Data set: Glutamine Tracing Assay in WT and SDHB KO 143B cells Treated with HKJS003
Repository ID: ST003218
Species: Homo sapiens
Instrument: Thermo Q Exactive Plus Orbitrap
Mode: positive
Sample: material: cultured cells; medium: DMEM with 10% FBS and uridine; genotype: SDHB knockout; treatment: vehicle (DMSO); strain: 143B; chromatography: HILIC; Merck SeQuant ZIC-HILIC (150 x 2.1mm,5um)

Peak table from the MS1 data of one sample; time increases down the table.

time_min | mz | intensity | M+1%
5.93 | 136.087 | 8.6e4 | -
5.93 | 172.061 | 6.8e4 | -
5.93 | 685.204 | 6.4e4 | -
5.93 | 134.064 | 5.3e4 | -
5.93 | 145.097 | 5.3e4 | -
5.93 | 129.066 | 5.0e4 | -
5.93 | 209.069 | 4.7e4 | -
5.93 | 171.076 | 4.3e4 | -
5.93 | 380.337 | 4.2e4 | -
5.93 | 200.165 | 4.2e4 | -
5.93 | 601.335 | 3.8e4 | -
5.93 | 398.174 | 3.8e4 | -
5.96 | 253.119 | 1.4e5 | -
5.96 | 275.101 | 8.8e4 | -
5.96 | 265.035 | 8.0e4 | -
5.96 | 217.076 | 7.0e4 | -
5.96 | 100.051 | 6.6e4 | -
5.96 | 130.154 | 6.0e4 | -
5.96 | 188.129 | 4.5e4 | -
5.98 | 234.015 | 8.2e4 | -
5.98 | 186.149 | 6.8e4 | -
5.98 | 377.229 | 3.5e4 | -
5.98 | 93.045 | 3.3e4 | -
5.98 | 168.138 | 3.3e4 | -
5.98 | 234.185 | 3.0e4 | -
5.98 | 298.177 | 2.8e4 | -
6.01 | 121.040 | 6.9e4 | -
6.01 | 89.060 | 3.5e4 | -
6.03 | 192.024 | 3.4e5 | -
6.03 | 227.064 | 1.4e5 | -
6.03 | 148.061 | 4.1e4 | -
6.03 | 215.158 | 3.9e4 | -
6.03 | 222.134 | 3.7e4 | -
6.03 | 133.080 | 3.5e4 | -
6.03 | 72.045 | 2.9e4 | -
6.03 | 144.175 | 2.7e4 | -
6.05 | 119.016 | 7.5e4 | -
6.05 | 160.108 | 6.9e4 | -
6.05 | 286.661 | 6.9e4 | -
6.05 | 207.998 | 6.1e4 | -
6.05 | 403.112 | 5.1e4 | -
6.05 | 702.536 | 2.4e4 | -
6.08 | 138.055 | 2.9e5 | -
6.08 | 271.133 | 1.0e5 | -
6.08 | 237.087 | 7.2e4 | -
6.08 | 289.054 | 3.9e4 | -
6.08 | 180.102 | 3.4e4 | -
6.08 | 123.081 | 3.4e4 | -
6.08 | 279.101 | 2.8e4 | -
6.10 | 184.073 | 6.6e4 | -
6.10 | 758.222 | 4.8e4 | -
6.10 | 73.085 | 2.5e4 | -
6.13 | 266.075 | 4.6e5 | 10
6.13 | 282.049 | 1.5e5 | -
6.13 | 228.098 | 1.2e5 | -
6.13 | 322.187 | 9.2e4 | -
6.13 | 122.007 | 5.5e4 | -
6.13 | 141.051 | 5.0e4 | -
6.13 | 222.112 | 4.8e4 | -
6.13 | 167.093 | 4.2e4 | -
6.13 | 167.107 | 4.0e4 | -
6.13 | 166.123 | 3.1e4 | -
6.15 | 244.093 | 3.6e5 | 12
6.15 | 178.087 | 1.9e5 | -
6.15 | 267.072 | 1.5e5 | -
6.15 | 245.090 | 8.2e4 | -
6.15 | 186.113 | 5.4e4 | -
6.15 | 283.046 | 3.8e4 | -
6.15 | 168.123 | 3.3e4 | -
6.15 | 132.107 | 3.0e4 | -
6.15 | 339.264 | 2.8e4 | -
6.18 | 113.048 | 2.2e5 | -
6.18 | 140.959 | 4.1e4 | -
6.18 | 137.082 | 3.7e4 | -
6.18 | 120.973 | 3.0e4 | -
6.18 | 185.129 | 2.8e4 | -
6.18 | 82.014 | 2.4e4 | -
6.20 | 157.061 | 9.9e4 | -
6.20 | 205.119 | 5.6e4 | -
6.20 | 166.065 | 4.9e4 | -
6.20 | 186.944 | 4.8e4 | -
6.20 | 130.163 | 4.2e4 | -
6.20 | 168.077 | 4.1e4 | -
6.20 | 388.254 | 3.3e4 | -
6.20 | 551.632 | 2.6e4 | -
6.20 | 305.112 | 2.5e4 | -
6.20 | 209.165 | 2.2e4 | -
6.22 | 98.072 | 1.6e5 | -
6.22 | 160.902 | 3.7e4 | -
6.22 | 147.078 | 3.6e4 | -
6.22 | 296.052 | 3.3e4 | -
6.22 | 760.221 | 3.2e4 | -
6.22 | 432.281 | 2.6e4 | -
6.25 | 144.928 | 2.6e5 | -
6.25 | 170.118 | 2.4e5 | 13
6.25 | 89.108 | 1.2e5 | -
6.25 | 158.986 | 9.8e4 | -
6.25 | 150.078 | 6.3e4 | -
6.25 | 301.142 | 5.0e4 | -
6.25 | 166.975 | 4.1e4 | -
